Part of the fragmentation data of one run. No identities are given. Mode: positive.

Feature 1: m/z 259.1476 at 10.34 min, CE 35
66.0436 ... 802 / 84.0934 ... 832 / 84.8906 ... 724 / 133.8939 ... 999 / 172.9982 ... 863 /
212.9598 ... 859

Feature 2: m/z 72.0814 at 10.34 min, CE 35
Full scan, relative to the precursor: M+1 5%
55.0551 ... 178 / 57.0581 ... 56 / 72.0815 ... 999

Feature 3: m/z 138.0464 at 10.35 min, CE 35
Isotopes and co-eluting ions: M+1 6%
56.0503 ... 75 / 63.0270 ... 58 / 64.0303 ... 32 / 65.0229 ... 546 / 66.0262 ... 375 /
73.0291 ... 425 / 74.0325 ... 587 / 75.0333 ... 24 / 76.0368 ... 23 / 76.0391 ... 26 /
91.0396 ... 37 / 92.0428 ... 27 / 99.8709 ... 17 / 138.0467 ... 999

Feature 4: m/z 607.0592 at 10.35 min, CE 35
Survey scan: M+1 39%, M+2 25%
71.0377 ... 220 / 88.0641 ... 430 / 90.0612 ... 246 / 105.0905 ... 95 / 177.0434 ... 602 /
179.0405 ... 999 / 181.0375 ... 291 / 283.0504 ... 153 / 285.0468 ... 659 / 287.0443 ... 519 /
336.0528 ... 128 / 338.0503 ... 554 / 340.0477 ... 671 / 342.0437 ... 153

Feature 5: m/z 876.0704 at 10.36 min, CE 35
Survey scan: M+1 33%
69.9638 ... 223 / 69.9836 ... 235 / 177.0435 ... 440 / 179.0405 ... 999 / 181.0379 ... 328 /
204.1065 ... 252 / 214.1361 ... 219 / 220.9104 ... 763 / 285.0470 ... 685 / 287.0447 ... 528 /
338.0505 ... 911 / 340.0477 ... 927 / 342.0442 ... 566 / 393.0497 ... 368

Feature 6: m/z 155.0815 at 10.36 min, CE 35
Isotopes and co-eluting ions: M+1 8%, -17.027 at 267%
50.0454 ... 183 / 69.8972 ... 219 / 72.8942 ... 177 / 72.9055 ... 285 / 75.9664 ... 234 /
76.0088 ... 182 / 76.0185 ... 242 / 96.0786 ... 206 / 98.9846 ... 455 / 109.1016 ... 298 /
138.0219 ... 999 / 155.0815 ... 740

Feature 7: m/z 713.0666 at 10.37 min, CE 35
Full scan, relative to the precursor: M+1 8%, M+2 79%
71.0378 ... 203 / 88.0642 ... 424 / 90.0611 ... 145 / 177.0436 ... 827 / 179.0405 ... 999 /
181.0377 ... 205 / 283.0499 ... 415 / 285.0468 ... 913 / 287.0438 ... 473 / 336.0533 ... 270 /
338.0502 ... 873 / 340.0471 ... 757 / 342.0445 ... 145 / 393.0501 ... 79

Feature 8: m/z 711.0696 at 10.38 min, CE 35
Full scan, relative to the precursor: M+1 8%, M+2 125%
71.0378 ... 145 / 88.0642 ... 412 / 177.0436 ... 999 / 179.0406 ... 676 / 181.0375 ... 109 /
220.2527 ... 88 / 232.0442 ... 67 / 283.0499 ... 494 / 285.0469 ... 669 / 287.0435 ... 188 /
336.0533 ... 503 / 338.0500 ... 837 / 340.0475 ... 295 / 391.0542 ... 78

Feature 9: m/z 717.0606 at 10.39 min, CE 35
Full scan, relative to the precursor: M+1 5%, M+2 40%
71.0378 ... 156 / 88.0642 ... 460 / 90.0612 ... 257 / 177.0435 ... 415 / 179.0406 ... 999 /
181.0377 ... 555 / 183.0348 ... 90 / 285.0470 ... 521 / 287.0439 ... 790 / 289.0407 ... 481 /
338.0504 ... 347 / 340.0474 ... 821 / 342.0445 ... 617 / 344.0414 ... 172

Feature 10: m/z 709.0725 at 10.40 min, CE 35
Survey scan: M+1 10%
71.0378 ... 144 / 88.0642 ... 363 / 90.0611 ... 31 / 105.0906 ... 32 / 177.0436 ... 999 /
179.0407 ... 331 / 218.8722 ... 91 / 230.0471 ... 83 / 232.0436 ... 41 / 283.0500 ... 688 /
285.0471 ... 430 / 336.0533 ... 629 / 338.0502 ... 608 / 389.0565 ... 37

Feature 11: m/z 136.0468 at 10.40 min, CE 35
55.0187 ... 24 / 56.0220 ... 38 / 61.0114 ... 21 / 63.0271 ... 830 / 64.0265 ... 205 /
64.0304 ... 537 / 73.0292 ... 944 / 74.0325 ... 999 / 91.0398 ... 28 / 92.0429 ... 29 /
121.0894 ... 21

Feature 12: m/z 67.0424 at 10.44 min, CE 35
51.0015 ... 523 / 52.7126 ... 565 / 53.7523 ... 432 / 57.4121 ... 497 / 58.3910 ... 458 /
59.0971 ... 551 / 61.8782 ... 545 / 63.6047 ... 553 / 67.0424 ... 999

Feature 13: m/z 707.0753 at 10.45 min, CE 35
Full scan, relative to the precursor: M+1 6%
71.0378 ... 135 / 87.9522 ... 24 / 88.0642 ... 372 / 177.0436 ... 999 / 209.8430 ... 26 /
226.9055 ... 27 / 230.0474 ... 44 / 283.0498 ... 917 / 336.0531 ... 969 / 399.8011 ... 25 /
452.0408 ... 25 / 629.6866 ... 32 / 636.9048 ... 26 / 671.3465 ... 32

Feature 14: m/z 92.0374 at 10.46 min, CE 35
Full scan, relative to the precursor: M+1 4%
50.0351 ... 74 / 52.0190 ... 999 / 65.0269 ... 197 / 92.0375 ... 135

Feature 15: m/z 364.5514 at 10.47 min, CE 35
59.8919 ... 767 / 132.9373 ... 884 / 218.1244 ... 763 / 224.0776 ... 759 / 226.9132 ... 999 /
244.2568 ... 792

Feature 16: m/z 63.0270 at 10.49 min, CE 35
59.9391 ... 9 / 59.9672 ... 16 / 61.0114 ... 282 / 63.0271 ... 999

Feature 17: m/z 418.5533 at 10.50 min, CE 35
70.0750 ... 562 / 129.8499 ... 496 / 158.2012 ... 518 / 158.8907 ... 480 / 177.0432 ... 999 /
179.0407 ... 780 / 179.8405 ... 571 / 188.0694 ... 587 / 202.0158 ... 493 / 295.7095 ... 504 /
338.0500 ... 799 / 340.0455 ... 710 / 363.1712 ... 647

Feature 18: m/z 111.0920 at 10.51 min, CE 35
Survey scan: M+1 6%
70.0659 ... 178 / 111.0920 ... 999

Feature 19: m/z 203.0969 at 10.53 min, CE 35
128.0650 ... 52 / 157.0916 ... 999 / 161.0961 ... 46 / 203.0968 ... 885

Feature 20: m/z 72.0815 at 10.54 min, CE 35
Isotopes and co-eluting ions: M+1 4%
55.0551 ... 156 / 56.0503 ... 5 / 57.0581 ... 53 / 72.0815 ... 999

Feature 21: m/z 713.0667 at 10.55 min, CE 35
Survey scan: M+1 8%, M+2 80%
71.0378 ... 145 / 88.0643 ... 467 / 90.0613 ... 123 / 177.0436 ... 999 / 179.0406 ... 975 /
181.0378 ... 248 / 283.0499 ... 395 / 285.0471 ... 876 / 287.0442 ... 533 / 336.0532 ... 255 /
338.0503 ... 831 / 340.0474 ... 725 / 342.0443 ... 100 / 393.0512 ... 113

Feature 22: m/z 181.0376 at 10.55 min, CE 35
57.9327 ... 760 / 75.9934 ... 806 / 87.0391 ... 720 / 110.1152 ... 950 / 163.0976 ... 999 /
163.1872 ... 754

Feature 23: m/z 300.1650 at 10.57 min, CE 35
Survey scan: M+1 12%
76.0809 ... 299 / 93.0521 ... 243 / 103.9596 ... 322 / 111.1014 ... 270 / 141.9589 ... 247 /
220.0881 ... 999 / 220.1010 ... 548 / 285.0314 ... 287

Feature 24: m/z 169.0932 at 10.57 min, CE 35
74.9316 ... 49 / 89.0554 ... 67 / 104.0743 ... 207 / 105.9961 ... 71 / 122.0846 ... 128 /
122.0978 ... 38 / 124.0065 ... 999 / 133.9685 ... 28 / 136.0638 ... 27 / 151.0826 ... 177 /
151.9786 ... 43 / 169.0932 ... 73

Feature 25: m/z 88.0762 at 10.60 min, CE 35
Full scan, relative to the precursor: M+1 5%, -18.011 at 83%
53.0393 ... 35 / 70.0659 ... 999 / 71.0499 ... 78 / 71.0692 ... 51 / 88.0763 ... 959

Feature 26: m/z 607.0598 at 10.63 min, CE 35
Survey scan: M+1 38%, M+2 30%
71.0378 ... 220 / 88.0642 ... 438 / 90.0612 ... 202 / 177.0437 ... 549 / 179.0406 ... 999 /
181.0376 ... 265 / 226.8976 ... 98 / 283.0501 ... 246 / 285.0471 ... 699 / 287.0441 ... 393 /
336.0529 ... 100 / 338.0501 ... 600 / 340.0475 ... 575 / 342.0446 ... 264

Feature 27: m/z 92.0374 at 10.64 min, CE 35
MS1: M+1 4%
50.1471 ... 78 / 50.5892 ... 74 / 50.6697 ... 81 / 52.0190 ... 999 / 59.1208 ... 84 /
63.8477 ... 86 / 65.0268 ... 201 / 67.4018 ... 101 / 67.4186 ... 87 / 67.4381 ... 80 /
67.4546 ... 85 / 70.2468 ... 115 / 79.1524 ... 90 / 92.0373 ... 178

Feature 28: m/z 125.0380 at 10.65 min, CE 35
56.0502 ... 212 / 91.9817 ... 217 / 93.0352 ... 199 / 97.0767 ... 564 / 100.0249 ... 259 /
102.0223 ... 999 / 104.9370 ... 189 / 120.0325 ... 460

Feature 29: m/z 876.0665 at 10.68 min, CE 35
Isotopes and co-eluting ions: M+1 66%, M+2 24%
69.9931 ... 188 / 90.0612 ... 220 / 108.9982 ... 173 / 177.0434 ... 364 / 179.0407 ... 711 /
181.0384 ... 171 / 226.9065 ... 171 / 285.0470 ... 701 / 287.0438 ... 308 / 338.0507 ... 425 /
340.0476 ... 999 / 342.0446 ... 373 / 392.0535 ... 208 / 446.0546 ... 194

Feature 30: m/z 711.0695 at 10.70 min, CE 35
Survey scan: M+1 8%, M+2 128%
71.0377 ... 173 / 88.0642 ... 373 / 90.0611 ... 78 / 105.0905 ... 54 / 177.0435 ... 999 /
179.0405 ... 644 / 181.0377 ... 60 / 283.0497 ... 471 / 285.0468 ... 632 / 287.0444 ... 138 /
336.0529 ... 393 / 338.0500 ... 823 / 340.0471 ... 289 / 391.0540 ... 57

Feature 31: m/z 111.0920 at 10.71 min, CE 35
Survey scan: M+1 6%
70.0658 ... 165 / 111.0920 ... 999

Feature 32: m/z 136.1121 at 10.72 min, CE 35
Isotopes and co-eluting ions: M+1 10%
121.0887 ... 21 / 136.1121 ... 999

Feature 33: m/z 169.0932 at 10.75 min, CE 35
75.0763 ... 28 / 89.0424 ... 30 / 104.0742 ... 999 / 122.0846 ... 666 / 124.0064 ... 80 /
151.0827 ... 393 / 169.0932 ... 440

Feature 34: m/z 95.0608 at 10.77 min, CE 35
50.9902 ... 110 / 53.9982 ... 249 / 54.0346 ... 213 / 67.0550 ... 213 / 72.0285 ... 232 /
76.0253 ... 115 / 77.9926 ... 215 / 81.0338 ... 217 / 95.0609 ... 999

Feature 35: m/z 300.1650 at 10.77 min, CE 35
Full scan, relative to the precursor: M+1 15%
140.9940 ... 999 / 151.0965 ... 600 / 204.2204 ... 740 / 220.9284 ... 648 / 226.9115 ... 679 /
283.1721 ... 702

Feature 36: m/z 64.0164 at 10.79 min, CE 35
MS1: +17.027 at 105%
53.3940 ... 800 / 53.7784 ... 868 / 61.7877 ... 999 / 61.9122 ... 936

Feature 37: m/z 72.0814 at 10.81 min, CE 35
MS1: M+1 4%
55.0551 ... 177 / 56.0502 ... 5 / 57.0581 ... 59 / 72.0815 ... 999

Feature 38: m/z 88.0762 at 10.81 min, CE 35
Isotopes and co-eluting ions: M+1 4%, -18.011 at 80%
53.0393 ... 19 / 58.0659 ... 22 / 60.0451 ... 23 / 70.0659 ... 937 / 71.0498 ... 65 /
71.0692 ... 35 / 88.0763 ... 999

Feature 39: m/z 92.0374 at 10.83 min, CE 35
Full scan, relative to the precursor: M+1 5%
52.0190 ... 999 / 65.0267 ... 189 / 79.9654 ... 84 / 92.0374 ... 121

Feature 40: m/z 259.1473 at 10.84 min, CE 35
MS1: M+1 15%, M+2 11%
98.0412 ... 173 / 113.0015 ... 183 / 164.8769 ... 218 / 173.7868 ... 206 / 184.0843 ... 697 /
185.0915 ... 270 / 196.7881 ... 222 / 213.0871 ... 495 / 223.1085 ... 185 / 226.7481 ... 217 /
226.9016 ... 229 / 244.1051 ... 999

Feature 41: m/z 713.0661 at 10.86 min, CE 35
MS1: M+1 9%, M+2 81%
71.0378 ... 176 / 88.0642 ... 447 / 90.0612 ... 137 / 177.0435 ... 839 / 179.0406 ... 999 /
181.0376 ... 195 / 232.0440 ... 63 / 283.0498 ... 327 / 285.0468 ... 829 / 287.0437 ... 449 /
336.0532 ... 229 / 338.0502 ... 846 / 340.0471 ... 736 / 342.0436 ... 113

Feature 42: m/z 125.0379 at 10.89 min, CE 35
76.0251 ... 167 / 95.0454 ... 139 / 97.0764 ... 569 / 98.0427 ... 136 / 102.0222 ... 999 /
108.0319 ... 158 / 118.0352 ... 256 / 120.0327 ... 962

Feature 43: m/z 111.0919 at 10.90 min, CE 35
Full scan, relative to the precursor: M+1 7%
70.0659 ... 160 / 111.0920 ... 999

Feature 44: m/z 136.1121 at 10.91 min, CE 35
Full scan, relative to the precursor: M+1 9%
121.0888 ... 18 / 136.1121 ... 999

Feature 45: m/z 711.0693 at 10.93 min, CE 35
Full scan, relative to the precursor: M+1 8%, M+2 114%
71.0378 ... 153 / 88.0642 ... 395 / 90.0613 ... 67 / 177.0436 ... 999 / 179.0406 ... 575 /
181.0377 ... 65 / 232.0441 ... 60 / 283.0499 ... 553 / 285.0470 ... 710 / 287.0438 ... 182 /
336.0529 ... 418 / 338.0502 ... 886 / 340.0476 ... 294 / 391.0525 ... 53

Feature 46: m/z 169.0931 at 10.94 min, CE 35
75.0763 ... 25 / 89.0424 ... 24 / 104.0742 ... 999 / 122.0846 ... 621 / 124.0064 ... 39 /
151.0827 ... 386 / 169.0933 ... 430

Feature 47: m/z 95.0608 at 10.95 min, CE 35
53.0394 ... 99 / 53.9983 ... 99 / 54.0345 ... 155 / 67.0177 ... 87 / 67.0549 ... 226 /
72.0285 ... 224 / 77.9925 ... 244 / 81.0336 ... 111 / 95.0609 ... 999

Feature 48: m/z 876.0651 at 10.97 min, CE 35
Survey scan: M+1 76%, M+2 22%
177.0437 ... 498 / 179.0408 ... 387 / 181.0387 ... 325 / 217.8891 ... 895 / 217.9020 ... 468 /
285.0474 ... 678 / 287.0449 ... 346 / 301.9962 ... 385 / 338.0498 ... 599 / 340.0474 ... 999 /
342.0439 ... 378 / 379.7401 ... 330 / 446.0555 ... 343 / 735.2643 ... 328

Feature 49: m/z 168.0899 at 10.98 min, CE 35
74.0730 ... 29 / 74.0793 ... 24 / 88.0391 ... 23 / 89.0423 ... 39 / 103.0710 ... 999 /
103.0772 ... 757 / 104.0743 ... 259 / 121.0815 ... 684 / 121.0877 ... 492 / 122.0846 ... 139 /
136.0509 ... 21 / 150.0796 ... 457 / 150.0860 ... 293 / 168.0901 ... 460

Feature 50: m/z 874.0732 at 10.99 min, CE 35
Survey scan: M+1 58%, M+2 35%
177.0437 ... 634 / 179.0407 ... 610 / 249.0589 ... 240 / 283.0516 ... 268 / 285.0471 ... 410 /
287.0444 ... 267 / 336.0533 ... 228 / 338.0511 ... 999 / 340.0475 ... 647 / 388.7451 ... 223 /
392.0515 ... 355 / 393.0515 ... 500 / 446.0543 ... 257 / 554.0590 ... 244

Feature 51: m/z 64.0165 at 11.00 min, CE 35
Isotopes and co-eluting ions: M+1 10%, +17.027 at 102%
51.1664 ... 848 / 52.4900 ... 984 / 54.5516 ... 999 / 64.0190 ... 907

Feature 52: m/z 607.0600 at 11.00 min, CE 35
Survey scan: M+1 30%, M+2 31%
88.0642 ... 347 / 90.0613 ... 235 / 119.0692 ... 223 / 177.0437 ... 542 / 179.0405 ... 999 /
181.0377 ... 354 / 254.0492 ... 174 / 285.0479 ... 569 / 287.0443 ... 483 / 336.0513 ... 189 /
338.0506 ... 375 / 340.0472 ... 469 / 511.2806 ... 201 / 599.2415 ... 210

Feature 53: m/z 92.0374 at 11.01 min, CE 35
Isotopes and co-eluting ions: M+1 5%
52.0190 ... 999 / 65.0267 ... 220 / 79.9017 ... 87 / 80.0033 ... 70 / 92.0375 ... 155

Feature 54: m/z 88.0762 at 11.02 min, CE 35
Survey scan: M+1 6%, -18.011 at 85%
70.0659 ... 999 / 71.0499 ... 83 / 71.0692 ... 46 / 88.0763 ... 851

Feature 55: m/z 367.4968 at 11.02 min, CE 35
72.9208 ... 999 / 74.1073 ... 719 / 126.8550 ... 750 / 153.8147 ... 689 / 173.9312 ... 735 /
184.1411 ... 796 / 204.0757 ... 687 / 275.1015 ... 770

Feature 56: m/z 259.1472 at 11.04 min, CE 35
80.9484 ... 252 / 82.9673 ... 252 / 91.1163 ... 239 / 114.9575 ... 313 / 184.0844 ... 999 /
196.8598 ... 246 / 221.2452 ... 772 / 244.1049 ... 631

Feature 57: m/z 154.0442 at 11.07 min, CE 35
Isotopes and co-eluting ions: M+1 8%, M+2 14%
58.0660 ... 158 / 58.0673 ... 31 / 59.0738 ... 214 / 65.9110 ... 23 / 71.9525 ... 39 /
126.8278 ... 20 / 137.1080 ... 28 / 154.0444 ... 999

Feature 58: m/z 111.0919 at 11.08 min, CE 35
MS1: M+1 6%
70.0659 ... 157 / 111.0920 ... 999

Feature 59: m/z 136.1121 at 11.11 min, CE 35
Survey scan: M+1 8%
121.0887 ... 19 / 136.1121 ... 999

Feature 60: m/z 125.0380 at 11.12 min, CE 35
57.8975 ... 90 / 63.9480 ... 84 / 70.0658 ... 97 / 72.9382 ... 76 / 73.0701 ... 110 /
73.1021 ... 80 / 78.0678 ... 124 / 84.0120 ... 87 / 95.9196 ... 77 / 97.0765 ... 223 /
100.0248 ... 177 / 102.0223 ... 999 / 120.0144 ... 132 / 120.0327 ... 935

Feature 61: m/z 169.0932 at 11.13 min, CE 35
75.0763 ... 28 / 89.0424 ... 31 / 104.0743 ... 999 / 122.0846 ... 655 / 124.0065 ... 90 /
151.0827 ... 420 / 169.0933 ... 450

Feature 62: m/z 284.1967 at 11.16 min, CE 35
66.9876 ... 245 / 75.9773 ... 227 / 76.0324 ... 164 / 80.9484 ... 215 / 107.0598 ... 214 /
158.9668 ... 176 / 218.9937 ... 999 / 239.1389 ... 382 / 279.7833 ... 212

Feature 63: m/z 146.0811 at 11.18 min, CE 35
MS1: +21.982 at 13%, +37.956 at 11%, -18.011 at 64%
50.9216 ... 434 / 76.0956 ... 541 / 82.0657 ... 944 / 83.0999 ... 574 / 84.8836 ... 469 /
87.0446 ... 904 / 100.0762 ... 880 / 101.0826 ... 541 / 102.0553 ... 970 / 102.0587 ... 999 /
104.9083 ... 703 / 128.0706 ... 535

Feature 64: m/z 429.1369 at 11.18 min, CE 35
80.9484 ... 303 / 127.0326 ... 389 / 128.0404 ... 999 / 139.0319 ... 146 / 141.0484 ... 218 /
162.9666 ... 95 / 170.0748 ... 314 / 182.0924 ... 740 / 192.8715 ... 88 / 216.0802 ... 423 /
217.8144 ... 520 / 379.6955 ... 111 / 429.1375 ... 988

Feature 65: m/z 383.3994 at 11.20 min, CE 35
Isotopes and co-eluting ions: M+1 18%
72.8902 ... 216 / 80.9485 ... 999 / 82.9455 ... 252 / 104.9178 ... 238 / 146.1338 ... 252 /
193.1341 ... 314 / 304.7365 ... 265 / 309.0323 ... 276 / 337.3346 ... 241 / 346.8519 ... 248

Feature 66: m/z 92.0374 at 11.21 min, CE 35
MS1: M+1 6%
52.0190 ... 999 / 65.0267 ... 158 / 65.0900 ... 65 / 73.0075 ... 77 / 92.0373 ... 157

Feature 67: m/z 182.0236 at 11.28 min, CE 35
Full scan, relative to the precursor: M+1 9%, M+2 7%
56.9656 ... 120 / 99.9711 ... 309 / 117.9814 ... 397 / 117.9907 ... 207 / 118.0582 ... 120 /
135.9919 ... 999 / 136.0009 ... 526 / 139.1231 ... 84 / 141.0065 ... 66 / 154.0024 ... 194 /
154.0103 ... 169 / 159.0078 ... 178 / 159.0168 ... 136 / 177.0266 ... 87

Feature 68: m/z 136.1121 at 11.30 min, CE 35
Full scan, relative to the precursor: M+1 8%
121.0889 ... 18 / 136.1122 ... 999

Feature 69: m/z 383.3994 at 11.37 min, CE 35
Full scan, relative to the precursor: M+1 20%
61.8974 ... 342 / 128.9536 ... 538 / 186.9184 ... 353 / 193.1338 ... 825 / 211.7636 ... 459 /
218.7519 ... 999 / 247.2601 ... 380 / 271.7996 ... 420 / 302.1052 ... 374 / 332.4128 ... 442 /
364.8683 ... 427

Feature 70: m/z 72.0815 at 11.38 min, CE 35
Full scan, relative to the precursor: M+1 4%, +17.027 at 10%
55.0550 ... 237 / 56.0503 ... 10 / 57.0581 ... 80 / 72.0815 ... 999

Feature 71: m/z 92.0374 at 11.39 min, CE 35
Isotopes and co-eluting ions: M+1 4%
52.0190 ... 999 / 65.0268 ... 144 / 67.0601 ... 71 / 67.0624 ... 77 / 69.8871 ... 87 /
72.8989 ... 60 / 72.9056 ... 84 / 72.9170 ... 71 / 74.0609 ... 104 / 76.0962 ... 75 /
76.1063 ... 74 / 83.1101 ... 76 / 89.9633 ... 63 / 92.0373 ... 117

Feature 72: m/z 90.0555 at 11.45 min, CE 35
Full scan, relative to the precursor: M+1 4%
52.0104 ... 32 / 55.0549 ... 112 / 55.9876 ... 33 / 69.9168 ... 41 / 72.0815 ... 999 /
72.9238 ... 37 / 73.0655 ... 229 / 73.0848 ... 135 / 86.8992 ... 37 / 90.0555 ... 434

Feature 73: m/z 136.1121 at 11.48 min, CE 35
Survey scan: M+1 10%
121.0888 ... 18 / 136.1121 ... 999

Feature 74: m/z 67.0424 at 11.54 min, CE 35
51.0222 ... 870 / 51.6704 ... 761 / 59.6327 ... 999 / 62.1320 ... 783 / 64.4850 ... 988

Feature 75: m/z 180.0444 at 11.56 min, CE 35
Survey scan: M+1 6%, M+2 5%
56.0584 ... 42 / 56.9656 ... 999 / 67.0332 ... 37 / 74.9761 ... 47 / 97.9918 ... 340 /
100.0480 ... 64 / 116.0022 ... 699 / 117.0549 ... 154 / 118.0583 ... 233 / 134.0126 ... 794 /
139.0179 ... 88 / 152.0231 ... 166 / 157.0285 ... 158 / 174.9850 ... 80

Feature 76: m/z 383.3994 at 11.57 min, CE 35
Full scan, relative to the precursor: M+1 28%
67.0198 ... 373 / 70.0957 ... 420 / 120.1216 ... 414 / 193.1337 ... 999 / 216.9338 ... 413 /
226.9303 ... 572 / 319.9851 ... 408 / 364.8663 ... 618

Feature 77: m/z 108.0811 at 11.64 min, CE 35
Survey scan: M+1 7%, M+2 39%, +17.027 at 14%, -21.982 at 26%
66.9839 ... 13 / 67.0496 ... 14 / 83.0633 ... 12 / 90.9257 ... 12 / 108.0812 ... 999

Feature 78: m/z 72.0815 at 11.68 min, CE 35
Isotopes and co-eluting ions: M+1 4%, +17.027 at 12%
55.0550 ... 214 / 56.0502 ... 7 / 57.0581 ... 74 / 72.0815 ... 999

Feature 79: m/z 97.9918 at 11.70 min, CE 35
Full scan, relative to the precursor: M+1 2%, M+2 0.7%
56.9656 ... 999

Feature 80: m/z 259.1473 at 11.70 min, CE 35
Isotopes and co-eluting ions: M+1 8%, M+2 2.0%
67.0672 ... 55 / 69.9981 ... 72 / 70.0839 ... 59 / 73.0088 ... 65 / 104.1074 ... 670 /
105.1107 ... 999 / 105.9555 ... 77 / 125.0001 ... 182 / 185.0770 ... 77 / 202.7717 ... 56 /
212.9763 ... 211 / 215.0734 ... 605 / 231.1736 ... 62 / 235.9924 ... 199

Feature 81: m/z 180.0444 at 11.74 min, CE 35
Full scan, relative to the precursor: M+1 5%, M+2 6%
50.9785 ... 27 / 56.9656 ... 999 / 71.0202 ... 26 / 97.9918 ... 218 / 116.0022 ... 667 /
134.0125 ... 758 / 138.0555 ... 33 / 139.0180 ... 103 / 139.8346 ... 27 / 152.0231 ... 177 /
157.0286 ... 116 / 172.0900 ... 26 / 174.9850 ... 32 / 175.0388 ... 37

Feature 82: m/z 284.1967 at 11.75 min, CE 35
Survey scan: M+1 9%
56.0691 ... 127 / 62.9295 ... 140 / 66.9373 ... 142 / 72.8776 ... 187 / 72.8925 ... 150 /
86.9536 ... 179 / 126.8720 ... 139 / 128.9539 ... 263 / 144.9277 ... 999 / 182.0780 ... 143 /
204.1613 ... 166 / 239.1390 ... 576 / 261.0242 ... 292

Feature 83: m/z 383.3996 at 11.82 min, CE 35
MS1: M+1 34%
68.0345 ... 143 / 69.8807 ... 163 / 69.9414 ... 156 / 72.9683 ... 170 / 128.9538 ... 215 /
153.8242 ... 182 / 161.1392 ... 161 / 179.0067 ... 183 / 193.1335 ... 358 / 218.0360 ... 999 /
219.9294 ... 163 / 329.7925 ... 170 / 338.9366 ... 212

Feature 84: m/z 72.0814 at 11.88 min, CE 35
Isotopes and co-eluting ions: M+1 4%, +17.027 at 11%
53.0394 ... 5 / 55.0550 ... 233 / 56.0503 ... 9 / 57.0581 ... 86 / 72.0815 ... 999

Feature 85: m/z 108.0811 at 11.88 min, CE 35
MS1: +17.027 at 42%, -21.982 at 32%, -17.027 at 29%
67.0615 ... 13 / 69.8931 ... 11 / 72.8973 ... 12 / 72.9753 ... 14 / 73.0263 ... 13 /
108.0811 ... 999

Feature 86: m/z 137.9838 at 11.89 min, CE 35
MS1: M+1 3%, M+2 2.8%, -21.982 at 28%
60.9913 ... 236 / 96.9577 ... 999 / 114.9681 ... 719

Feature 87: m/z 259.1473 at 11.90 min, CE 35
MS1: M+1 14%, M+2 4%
57.0707 ... 616 / 79.9020 ... 512 / 174.9923 ... 564 / 189.9690 ... 733 / 193.9910 ... 502 /
199.0382 ... 562 / 212.9763 ... 877 / 217.1588 ... 999 / 235.9925 ... 651

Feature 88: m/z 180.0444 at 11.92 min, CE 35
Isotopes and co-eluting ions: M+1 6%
56.9656 ... 999 / 97.9918 ... 210 / 99.0094 ... 27 / 116.0022 ... 701 / 134.0127 ... 915 /
139.0179 ... 70 / 152.0233 ... 205 / 157.0290 ... 155 / 174.9848 ... 56

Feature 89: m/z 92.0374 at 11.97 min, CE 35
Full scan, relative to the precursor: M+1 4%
52.0190 ... 999 / 65.0267 ... 141 / 92.0374 ... 113

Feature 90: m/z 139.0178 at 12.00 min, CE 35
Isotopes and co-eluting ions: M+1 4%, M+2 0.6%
56.9656 ... 999 / 70.0528 ... 78 / 73.0667 ... 80 / 96.0807 ... 88 / 97.9918 ... 96 /
116.0020 ... 122

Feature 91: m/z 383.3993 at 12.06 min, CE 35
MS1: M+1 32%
126.8462 ... 519 / 128.9538 ... 999 / 139.1808 ... 669 / 141.1750 ... 629 / 168.0065 ... 584 /
193.1334 ... 950 / 226.9460 ... 886 / 271.1100 ... 654 / 273.1302 ... 539

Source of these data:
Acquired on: Q Exactive
Sample: treatment: 13C7,15N-labelled homarine; setting: Puget Sound seawater, 8 m depth, summer; method: HILIC positive mode DDA; material: marine particulate matter on filter; dose: 90 nM; latitude and longitude as deposited: 48.15 N, 123.01 W; time: 24 hours
Study: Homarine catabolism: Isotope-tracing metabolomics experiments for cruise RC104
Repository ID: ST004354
